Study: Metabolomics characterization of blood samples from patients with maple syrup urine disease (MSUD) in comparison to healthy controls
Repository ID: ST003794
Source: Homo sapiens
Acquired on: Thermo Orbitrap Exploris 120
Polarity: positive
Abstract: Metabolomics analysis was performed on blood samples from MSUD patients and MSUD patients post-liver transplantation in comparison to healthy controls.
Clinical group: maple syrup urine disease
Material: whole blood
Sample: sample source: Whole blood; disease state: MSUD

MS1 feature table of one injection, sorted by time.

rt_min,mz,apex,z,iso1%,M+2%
2.79,116.1436,6.1e5,-,-,-
2.79,84.5100,2.4e5,-,-,-
2.80,69.0447,7.8e5,-,-,-
2.80,525.3747,1.9e5,1,21,-
2.83,802.5965,1.2e5,-,-,-
2.85,524.3713,6.9e5,-,-,-
2.85,87.4007,1.7e5,-,-,-
2.86,84.5100,2.3e5,-,-,-
2.91,103.1313,5.8e5,-,-,-
2.91,84.5100,2.1e5,-,-,-
2.91,83.0606,6.9e5,-,-,-
2.91,99.0555,4.0e5,-,-,-
2.91,97.0763,3.1e5,-,-,-
2.91,123.0793,2.9e5,-,-,-
2.91,128.1184,1.7e5,-,-,-
2.93,101.0712,1.4e6,-,-,-
2.98,84.5100,2.1e5,-,-,-
2.98,87.4006,1.6e5,-,-,-
2.99,101.0712,1.3e6,-,-,-
3.00,83.0605,5.2e5,-,-,-
3.00,87.0918,4.9e5,-,-,-
3.00,99.0555,3.6e5,-,-,-
3.00,97.0762,3.6e5,-,-,-
3.00,128.1184,3.4e5,-,-,-
3.00,111.0919,3.3e5,-,-,-
3.00,113.1075,2.7e5,-,-,-
3.00,123.0793,1.8e5,-,-,-
3.04,207.1591,2.5e5,-,-,-
3.08,84.5100,2.1e5,-,-,-
3.08,87.4007,1.7e5,-,-,-
3.08,79.0291,1.3e5,-,-,-
3.11,87.0918,4.9e5,-,-,-
3.11,83.0605,4.8e5,-,-,-
3.11,184.9855,4.8e5,-,-,-
3.11,128.1184,3.5e5,-,-,-
3.11,97.0763,3.5e5,-,-,-
3.11,111.0919,3.5e5,-,-,-
3.11,113.1075,3.0e5,-,-,-
3.11,99.0555,2.9e5,-,-,-
3.11,72.0807,1.9e5,-,-,-
3.11,123.0793,1.5e5,-,-,-
3.13,69.0447,8.3e5,-,-,-
3.15,338.3418,1.0e6,1,23,-
3.15,87.0919,4.6e5,-,-,-
3.15,83.0605,4.2e5,-,-,-
3.15,111.0919,3.7e5,-,-,-
3.15,97.0762,3.6e5,-,-,-
3.15,113.1075,3.3e5,-,-,-
3.15,128.1183,3.3e5,-,-,-
3.15,110.0202,2.4e5,-,-,-
3.15,87.4007,1.4e5,-,-,-
3.15,101.1075,1.3e5,-,-,-
3.15,80.0370,4.6e5,-,-,-
3.16,401.3414,3.1e5,-,-,-
3.16,184.9855,5.5e5,-,-,-
3.16,182.9851,2.2e5,-,-,-
3.19,82.0526,1.8e5,-,-,-
3.20,101.0712,1.5e6,-,-,-
3.20,84.5100,1.7e5,-,-,-
3.20,87.0918,4.1e5,-,-,-
3.20,83.0606,3.6e5,-,-,-
3.20,97.0762,3.5e5,-,-,-
3.20,128.1184,3.5e5,-,-,-
3.20,111.0919,3.3e5,-,-,-
3.20,113.1075,3.2e5,-,-,-
3.20,99.0555,2.8e5,-,-,-
3.20,123.0793,1.7e5,-,-,-
3.22,788.5439,1.3e5,-,-,-
3.25,84.5100,1.8e5,-,-,-
3.25,87.4006,1.5e5,-,-,-
3.32,101.0712,1.7e6,-,-,-
3.32,84.5100,1.5e5,-,-,-
3.32,199.1261,1.2e5,-,-,-
3.33,116.1436,5.7e5,-,-,-
3.34,87.4006,1.2e5,-,-,-
3.37,202.0777,1.7e6,-,-,-
3.38,247.1666,1.2e6,-,-,-
3.40,816.6231,1.9e5,1,51,-
3.40,84.5100,1.5e5,-,-,-
3.40,252.2169,2.2e5,-,-,-
3.41,99.0555,3.5e5,-,-,-
3.41,83.0605,2.6e5,-,-,-
3.41,123.0793,2.5e5,-,-,-
3.41,97.0762,1.5e5,-,-,-
3.42,103.1313,1.1e6,-,-,-
3.42,83.0605,4.6e5,-,-,-
3.42,128.1184,3.8e5,-,-,-
3.42,87.0918,3.3e5,-,-,-
3.42,97.0762,3.2e5,-,-,-
3.42,111.0919,3.0e5,-,-,-
3.42,113.1075,2.9e5,-,-,-
3.42,123.0793,2.6e5,-,-,-
3.44,226.9515,1.2e6,-,-,-
3.45,201.2325,2.2e5,1,14,-
3.47,118.1228,4.9e5,-,-,-
3.47,844.6546,1.5e5,-,-,-
3.47,86.0966,1.3e6,-,-,-
3.48,128.1435,1.2e5,-,-,-
3.48,116.1072,4.4e5,-,-,-
3.49,190.9573,1.5e5,-,-,-
3.49,273.1672,4.1e5,1,16,-
3.51,188.9576,1.7e5,-,-,-
3.51,143.1543,4.4e5,1,9,-
3.52,88.1123,1.5e6,-,-,-
3.52,167.1543,1.1e6,1,12,-
3.52,229.1410,9.4e5,1,10,-
3.52,173.2012,8.5e5,1,12,-
3.53,88.0758,3.2e5,-,-,-
3.53,210.1965,1.5e5,-,-,-
3.54,141.1387,2.6e5,-,-,-
3.55,122.0966,1.4e5,-,-,-
3.56,265.1771,4.2e5,1,14,-
3.56,326.8768,3.3e5,-,-,-
3.57,215.1254,3.2e5,-,-,-
3.57,242.9254,5.4e5,-,-,-
3.58,158.9641,1.2e6,-,-,-
3.58,446.8877,1.3e5,-,-,-
3.58,272.1506,2.2e5,-,-,-
3.59,108.0810,2.4e5,-,-,-
3.59,378.9003,1.4e5,-,-,-
3.59,158.0964,3.5e5,-,-,-
3.59,807.0692,1.8e5,-,-,-
3.60,362.9264,6.8e5,-,-,-
3.60,165.1135,6.3e5,-,-,-
3.60,430.9138,5.2e5,-,-,-
3.60,425.2147,4.9e5,1,25,-
3.60,294.9389,4.6e5,-,-,-
3.60,114.0915,3.3e5,-,-,-
3.60,498.9014,2.6e5,-,-,-
3.60,194.1176,1.8e5,-,-,-
3.60,566.8888,1.5e5,-,-,-
3.60,217.1046,7.8e5,-,-,-
3.60,796.0771,3.2e5,2,82,-
3.60,195.1228,3.2e5,-,-,-
3.60,173.0784,2.6e5,-,-,-
3.60,793.5606,2.4e5,2,97,-
3.60,872.5391,2.3e5,1,48,-
3.60,240.1806,2.1e5,-,-,-
3.60,820.5266,1.6e5,-,-,-
3.60,840.6228,1.6e5,-,-,-
3.60,793.0531,1.3e5,-,-,-
3.60,69.0446,9.0e5,-,-,-
3.60,230.1400,3.6e5,-,-,-
3.60,125.0711,2.7e5,-,-,-
3.60,782.0613,2.5e5,-,-,-
3.60,783.0692,2.4e5,-,-,-
3.60,94.0653,2.2e5,-,-,-
3.60,818.6390,2.0e5,-,-,-
3.60,130.0613,1.3e5,-,-,-
3.61,796.5255,2.5e5,-,-,-
3.61,241.2035,1.6e5,-,-,-
3.61,785.0858,1.4e5,-,-,-
3.61,790.5592,1.6e6,1,44,22
3.61,716.5230,1.6e6,1,42,-
3.61,750.5441,1.4e6,1,43,-
3.61,724.5280,1.2e6,1,42,-
3.61,730.5388,9.6e5,1,44,-
3.61,738.5066,8.7e5,1,36,-
3.61,812.5421,8.7e5,1,49,-
3.61,788.5447,8.3e5,1,40,92
3.61,673.5282,7.2e5,-,-,-
3.61,508.3761,7.1e5,-,-,-
3.61,86.9526,6.5e5,-,-,-
3.61,762.5056,6.5e5,-,-,-
3.61,166.0975,6.3e5,-,-,-
3.61,748.5293,5.8e5,-,-,-
3.61,818.5895,5.7e5,-,-,-
3.61,647.5129,5.4e5,-,-,-
3.61,834.6012,4.8e5,1,44,17
3.61,794.5680,4.8e5,2,75,-
3.61,744.5893,4.7e5,1,59,-
3.61,788.5201,4.4e5,-,-,-
3.61,794.6060,4.2e5,1,54,-
3.61,756.5197,3.7e5,1,53,-
3.61,824.5799,3.6e5,1,42,-
3.61,706.5389,3.5e5,-,-,-
3.61,746.6074,3.5e5,1,42,-
3.61,757.6222,3.4e5,-,-,-
3.61,678.4704,2.9e5,-,-,-
3.61,714.5075,2.9e5,-,-,-
3.61,717.5910,2.9e5,-,-,-
3.61,87.0642,2.6e5,-,-,-
3.61,136.0619,2.5e5,-,-,-
3.61,846.5488,2.3e5,-,-,-
3.61,742.5732,2.3e5,-,-,-
3.61,826.5605,1.7e5,-,-,-
3.61,704.5243,1.7e5,-,-,-
3.61,771.0701,1.4e5,-,-,-
3.62,774.5647,1.6e6,1,47,17
3.62,734.5703,1.6e6,1,47,11
3.62,689.5596,1.6e6,1,38,-
3.62,830.5509,1.6e6,1,47,-
3.62,502.2921,1.4e6,1,25,-
3.62,78.1755,1.3e6,-,-,-
3.62,84.5100,1.1e6,-,-,-
3.62,800.5806,1.1e6,1,43,-
3.62,84.2861,1.1e6,-,-,-
3.62,776.5810,1.0e6,1,43,52
3.62,732.5546,9.9e5,1,48,-
3.62,530.3242,9.5e5,-,-,-
3.62,723.5417,9.1e5,1,34,55
3.62,87.4007,8.6e5,-,-,-
3.62,802.5966,8.4e5,1,40,-
3.62,482.3604,8.0e5,1,35,-
3.62,772.5489,7.9e5,1,39,79
3.62,476.2748,7.8e5,-,-,-
3.62,836.5998,7.7e5,1,48,-
3.62,798.5631,6.5e5,1,42,-
3.62,697.5261,6.4e5,1,32,-
3.62,796.5472,6.4e5,1,49,34
3.62,510.3556,6.2e5,-,-,-
3.62,731.6070,5.8e5,1,64,-
3.62,466.3293,5.8e5,-,-,-
3.62,78.2870,5.8e5,-,-,-
3.62,850.5546,5.5e5,1,53,-
3.62,858.5841,5.5e5,1,57,-
3.62,622.4082,5.5e5,1,31,-
3.62,811.6691,5.4e5,1,46,-
3.62,84.6215,5.3e5,-,-,-
3.62,772.5852,5.2e5,1,41,-
3.62,768.5895,5.2e5,1,45,-
3.62,796.6223,5.1e5,1,49,-
3.62,504.3070,5.0e5,-,-,-
3.62,751.5731,5.0e5,-,-,-
3.62,84.3975,4.8e5,-,-,-
3.62,848.5388,4.8e5,1,41,-
3.62,650.4395,4.7e5,-,-,-
3.62,438.2979,4.6e5,-,-,-
3.62,816.5738,4.5e5,1,58,-
3.62,840.5734,4.4e5,1,47,-
3.62,861.6693,4.3e5,-,-,-
3.62,596.3563,4.3e5,-,-,-
3.62,828.5540,4.3e5,1,53,-
3.62,778.5375,4.2e5,1,47,-
3.62,876.5711,4.1e5,1,37,-
3.62,856.5672,4.1e5,-,-,-
3.62,594.3770,4.0e5,-,-,-
3.62,580.3611,3.9e5,-,-,-
3.62,754.5380,3.9e5,1,44,-
3.62,822.5643,3.8e5,1,60,59
3.62,87.5122,3.8e5,-,-,-
3.62,608.3927,3.8e5,-,-,-
3.62,814.5602,3.8e5,1,61,-
3.62,818.5545,3.8e5,-,-,-
3.62,140.0683,3.7e5,-,-,-
3.62,711.5416,3.6e5,-,-,-
3.62,478.2930,3.4e5,-,-,-
3.62,614.3408,3.4e5,-,-,-
3.62,746.5119,3.3e5,-,-,-
3.62,800.5437,3.3e5,1,79,49
3.62,771.5751,3.1e5,-,-,-
3.62,854.5521,2.9e5,-,-,-
3.62,562.3287,2.8e5,-,-,-
3.62,838.5587,2.8e5,-,-,-
3.62,770.6060,2.7e5,-,-,-
3.62,843.6598,2.5e5,-,-,-
3.62,732.5188,2.4e5,-,-,-
3.62,214.2278,2.4e5,-,-,-
3.62,772.5266,2.4e5,-,-,-
3.62,86.7285,2.3e5,-,-,-
3.62,80.6179,2.2e5,-,-,-
3.62,184.0733,2.1e5,-,-,-
3.62,743.5735,2.1e5,-,-,-
3.62,826.5966,2.0e5,-,-,-
3.62,672.4224,2.0e5,-,-,-
3.62,644.3904,1.8e5,-,-,-
3.62,87.1767,1.8e5,-,-,-
3.62,532.3385,1.7e5,-,-,-
3.62,90.0673,1.6e5,-,-,-
3.62,504.3427,1.5e5,-,-,-
3.62,822.6377,1.3e5,-,-,-
3.62,700.4545,1.2e5,-,-,-
3.62,836.5417,1.2e5,-,-,-
3.62,343.2857,8.9e5,2,42,-
3.62,832.5855,8.7e5,1,54,-
3.62,544.3380,7.0e5,1,34,-
3.62,520.3401,6.9e5,1,30,-
3.62,624.3512,5.0e5,-,-,-
3.62,84.0809,4.4e5,-,-,-
3.62,367.9914,3.8e5,-,-,-
3.62,652.3826,3.5e5,-,-,-
3.62,534.2958,2.8e5,-,-,-
3.62,610.3720,2.6e5,-,-,-
3.62,352.2910,2.1e5,2,58,-
3.62,753.0545,1.6e5,-,-,-
3.62,797.5289,1.6e5,-,-,-
3.63,117.1388,1.4e6,-,-,-
3.63,100.1123,1.4e6,-,-,-
3.63,380.2561,1.4e6,-,-,-
3.63,548.3175,9.2e5,2,55,-
3.63,382.2717,8.2e5,1,20,-
3.63,548.2967,4.6e5,-,-,-
3.63,342.2778,1.6e5,-,-,-
3.63,308.0911,7.5e5,-,-,-
3.63,200.9724,4.2e5,-,-,-
3.63,94.5451,4.1e5,-,-,-
3.64,400.7640,4.2e5,2,51,-
3.64,312.1337,2.6e5,-,-,-
3.64,224.9885,2.3e5,-,-,-
3.64,354.9319,1.6e5,-,-,-
3.64,73.5318,1.7e6,-,-,-
3.64,94.5458,1.3e6,-,-,-
3.64,159.9691,8.1e5,-,-,-
3.64,114.5585,7.1e5,-,-,-
3.64,99.0136,7.0e5,-,-,-
3.64,94.5469,6.8e5,-,-,-
3.64,91.0268,6.0e5,-,-,-
3.64,659.5946,4.4e5,-,-,-
3.64,332.9163,4.2e5,-,-,-
3.64,289.8891,3.3e5,-,-,-
3.64,330.9157,3.3e5,-,-,-
3.64,334.9117,2.8e5,-,-,-
3.64,862.8629,2.7e5,-,-,-
3.64,462.2260,2.6e5,-,-,-
3.64,291.8896,2.6e5,-,-,-
3.64,128.0194,1.9e5,-,-,-
3.64,99.0121,1.9e5,-,-,-
3.64,449.2181,1.7e5,-,-,-
3.65,109.0226,1.7e6,-,-,-
3.65,140.9958,1.6e6,-,-,-
3.65,112.5183,1.6e6,-,-,-
3.65,857.4707,1.4e6,-,-,-
3.65,857.5708,1.4e6,-,-,-
3.65,132.0353,1.3e6,-,-,-
3.65,114.0167,1.3e6,-,-,-
3.65,184.0015,1.2e6,-,-,-
3.65,158.9861,1.1e6,-,-,-
3.65,143.9590,1.1e6,-,-,-
3.65,130.5334,9.9e5,-,-,-
3.65,952.5222,9.7e5,-,-,-
3.65,100.0142,9.3e5,-,-,-
3.65,101.5090,8.3e5,-,-,-
3.65,226.0121,8.3e5,-,-,-
3.65,188.9785,7.8e5,-,-,-
3.65,123.0405,7.2e5,-,-,-
3.65,97.5146,7.1e5,-,-,-
3.65,133.5301,6.3e5,-,-,-
3.65,161.9696,6.2e5,-,-,-
3.65,142.9912,6.1e5,-,-,-
3.65,110.5206,5.7e5,-,-,-
3.65,659.7484,5.7e5,-,-,-
3.65,83.5359,5.6e5,-,-,-
3.65,119.5280,5.5e5,-,-,-
3.65,271.9165,5.4e5,-,-,-
3.65,108.5178,5.2e5,-,-,-
3.65,118.5278,5.2e5,-,-,-
3.65,112.5167,4.8e5,-,-,-
3.65,180.9898,4.6e5,-,-,-
3.65,143.9810,4.3e5,-,-,-
3.65,145.9544,4.3e5,-,-,-
3.65,83.0376,4.2e5,-,-,-
3.65,273.9169,4.2e5,-,-,-
3.65,113.5185,4.1e5,-,-,-
3.65,181.0145,4.1e5,-,-,-
3.65,78.9990,4.1e5,-,-,-
3.65,185.9969,4.1e5,-,-,-
3.65,90.0085,4.0e5,-,-,-
3.65,92.5034,3.9e5,-,-,-
3.65,91.0085,3.8e5,-,-,-
3.65,857.8710,3.7e5,-,-,-
3.65,228.0075,3.6e5,-,-,-
3.65,88.5091,3.6e5,-,-,-
3.65,101.0119,3.4e5,-,-,-
3.65,185.9833,3.2e5,-,-,-
3.65,69.9937,3.1e5,-,-,-
3.65,68.9934,3.0e5,-,-,-
3.65,77.9988,3.0e5,-,-,-
3.65,163.9905,3.0e5,-,-,-
3.65,187.9812,2.7e5,-,-,-
3.65,412.7774,2.5e5,-,-,-
3.65,314.9433,2.5e5,-,-,-
3.65,293.8851,2.5e5,-,-,-
3.65,371.2643,2.5e5,-,-,-
3.65,312.9430,2.4e5,-,-,-
3.65,463.2338,2.3e5,-,-,-
3.65,163.9650,2.2e5,-,-,-
3.65,211.0105,2.1e5,-,-,-
3.65,84.9598,2.0e5,-,-,-
3.65,471.2311,2.0e5,-,-,-
3.65,406.7478,2.0e5,-,-,-
3.65,138.9954,1.7e5,-,-,-
3.65,953.1908,1.5e5,-,-,-
3.65,119.0138,1.3e6,-,-,-
3.65,857.6712,1.3e6,-,-,-
3.65,110.5418,1.2e6,-,-,-
3.65,195.9935,1.1e6,-,-,-
3.65,181.9883,1.1e6,-,-,-
3.65,952.7443,9.8e5,-,-,-
3.65,104.0305,9.5e5,-,-,-
3.65,70.0126,9.0e5,-,-,-
3.65,779.8840,9.0e5,-,-,-
3.65,167.9864,7.2e5,-,-,-
3.65,205.0171,7.1e5,-,-,-
3.65,117.9597,6.9e5,-,-,-
3.65,857.1702,6.8e5,-,-,-
3.65,120.0257,6.5e5,-,-,-
3.65,79.0179,5.5e5,-,-,-
3.65,139.0180,5.4e5,-,-,-
3.65,714.3922,4.7e5,-,-,-
3.65,82.0223,4.6e5,-,-,-
